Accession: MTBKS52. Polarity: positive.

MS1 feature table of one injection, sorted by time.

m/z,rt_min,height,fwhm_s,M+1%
540.310,10.72,2.7e1,3,-
287.629,10.72,2.1e1,6,48
141.001,10.72,1.7e1,7,-
412.219,10.73,3.8e1,6,-
547.286,10.73,1.7e1,4,-
287.629,10.76,2.1e1,6,-
240.108,10.76,1.8e1,5,-
546.285,10.76,1.9e1,7,-
572.249,10.76,1.6e1,5,-
241.894,10.81,1.7e1,11,-
143.963,10.82,2.3e1,10,-
792.473,10.82,1.6e1,5,-
141.967,10.82,4.6e1,9,-
111.525,10.82,1.8e1,4,-
111.986,10.82,1.6e1,5,-
775.457,10.84,2.9e1,6,-
521.278,10.85,5.2e1,5,-
158.008,10.85,1.8e1,9,-
111.990,10.85,1.6e1,8,-
113.966,10.87,4.5e1,11,-
101.069,10.87,1.7e1,8,-
112.521,10.87,1.6e1,14,-
330.313,10.87,1.6e1,3,-
113.016,10.87,1.7e1,8,-
139.994,10.88,3.7e1,8,-
775.437,10.88,2.7e1,5,-
112.966,10.88,1.6e1,7,-
139.990,10.89,3.7e1,10,-
111.522,10.93,2.5e1,36,-
154.995,10.93,2.0e1,8,-
333.142,10.96,1.8e1,7,-
595.294,10.97,5.3e1,6,38
130.970,10.97,2.9e1,30,-
335.264,10.98,2.5e1,5,-
115.969,10.98,2.7e1,42,-
648.211,10.99,1.6e1,3,-
186.968,11.00,3.9e1,5,-
617.270,11.00,1.9e1,5,-
494.333,11.02,2.5e1,4,-
430.894,11.04,2.3e1,8,-
